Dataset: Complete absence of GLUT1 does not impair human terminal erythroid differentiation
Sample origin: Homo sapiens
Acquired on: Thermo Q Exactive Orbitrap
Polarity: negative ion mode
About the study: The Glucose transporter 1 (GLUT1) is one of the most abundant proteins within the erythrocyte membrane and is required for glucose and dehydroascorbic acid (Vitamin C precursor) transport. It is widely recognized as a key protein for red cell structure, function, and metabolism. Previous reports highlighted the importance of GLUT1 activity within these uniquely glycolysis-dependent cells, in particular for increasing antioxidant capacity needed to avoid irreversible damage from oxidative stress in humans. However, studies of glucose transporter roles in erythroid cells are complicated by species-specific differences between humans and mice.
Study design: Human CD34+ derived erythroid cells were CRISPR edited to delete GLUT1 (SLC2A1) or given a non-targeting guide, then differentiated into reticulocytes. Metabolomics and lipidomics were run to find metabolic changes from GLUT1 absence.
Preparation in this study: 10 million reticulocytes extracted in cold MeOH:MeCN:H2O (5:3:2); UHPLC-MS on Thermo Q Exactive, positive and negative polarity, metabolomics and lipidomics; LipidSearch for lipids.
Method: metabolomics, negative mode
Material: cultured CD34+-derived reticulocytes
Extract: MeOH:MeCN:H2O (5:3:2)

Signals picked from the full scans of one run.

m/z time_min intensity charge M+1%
372.9842 0.54 2.8e4 - -
229.0459 0.54 2.6e4 - -
136.9631 0.54 2.6e4 - -
282.0199 0.54 2.5e4 - -
432.9337 0.54 2.3e4 - -
199.0186 0.54 2.3e4 - -
352.9679 0.54 2.2e4 - -
387.0347 0.54 2.1e4 - -
475.9874 0.54 1.8e4 - -
633.1261 0.54 1.7e4 - -
483.9641 0.54 1.7e4 - -
463.9660 0.54 1.7e4 - -
111.9279 0.54 1.6e4 - -
550.0243 0.54 1.5e4 - -
384.9008 0.54 1.4e4 - -
384.0002 0.54 1.4e4 - -
638.1269 0.54 1.3e4 - -
657.0537 0.54 1.2e4 - -
300.9256 0.54 1.1e4 - -
573.9624 0.54 8.9e3 - -
773.1972 0.54 8.0e3 - -
629.0614 0.54 6.9e3 - -
452.9333 0.54 6.0e3 - -
296.0633 0.54 5.9e3 - -
490.0596 0.54 6.9e4 - -
536.0683 0.54 3.0e4 - -
280.9194 0.54 2.6e4 - -
377.0126 0.54 1.8e4 - -
359.0047 0.54 1.6e4 - -
615.0130 0.54 1.6e4 - -
554.9920 0.54 1.4e4 - -
599.0177 0.54 1.2e4 - -
610.1026 0.54 1.1e4 - -
293.0445 0.54 8.9e3 - -
475.0253 0.54 8.6e3 - -
461.0102 0.54 8.6e3 - -
550.0805 0.54 8.0e3 - -
673.9695 0.54 5.8e3 - -
434.9496 0.55 6.3e4 - -
158.0240 0.55 3.1e4 - -
263.4750 0.55 1.4e4 - -
120.9793 0.55 9.4e3 - -
492.0756 0.55 8.0e3 - -
445.0154 0.56 3.5e4 - -
143.1064 0.56 2.7e4 - -
195.0431 0.56 2.7e4 - -
402.0106 0.56 2.3e4 - -
148.9901 0.56 2.0e4 - -
284.9688 0.56 1.8e4 - -
372.9665 0.56 1.6e4 - -
344.9177 0.56 1.5e4 - -
194.9959 0.56 1.4e4 - -
508.9848 0.56 1.3e4 - -
300.0397 0.56 8.8e3 - -
182.9958 0.56 8.2e3 - -
354.9836 0.56 6.5e4 - -
436.9665 0.56 5.1e4 - -
442.0166 0.56 4.5e4 - -
318.0941 0.56 3.7e4 - -
247.0567 0.56 3.7e4 - -
236.0228 0.56 2.9e4 - -
326.9788 0.56 2.7e4 - -
174.0115 0.56 2.2e4 - -
200.9524 0.56 2.2e4 - -
282.9356 0.56 2.2e4 - -
305.0819 0.56 2.1e4 - -
163.0237 0.56 2.0e4 - -
303.0831 0.56 2.0e4 - -
386.9998 0.56 1.9e4 - -
766.0178 0.56 1.6e4 - -
216.9183 0.56 1.5e4 - -
281.4478 0.56 1.3e4 - -
184.0005 0.56 1.2e4 - -
275.0882 0.56 1.1e4 - -
717.0240 0.56 9.9e3 - -
338.0045 0.56 8.6e3 - -
521.9828 0.57 3.6e4 - -
609.0823 0.57 2.3e4 - -
519.0516 0.57 2.0e4 - -
405.9818 0.57 1.7e4 - -
415.0044 0.57 1.5e4 - -
431.0360 0.57 3.8e4 - -
79.9555 0.57 3.8e4 - -
308.0050 0.57 3.6e4 - -
378.0974 0.57 3.6e4 - -
275.1246 0.57 2.7e4 - -
268.9734 0.57 2.5e4 - -
840.0437 0.57 2.3e4 - -
458.9475 0.57 2.0e4 - -
489.0428 0.57 1.7e4 - -
202.0348 0.57 1.2e4 - -
425.0804 0.58 6.1e4 - -
98.9542 0.58 5.8e4 - -
234.0613 0.58 5.2e4 - -
275.0078 0.58 5.0e4 - -
282.9620 0.58 4.5e4 - -
387.1173 0.58 3.8e4 - -
326.9886 0.58 3.7e4 - -
113.9351 0.58 3.7e4 - -
205.0345 0.58 3.6e4 - -
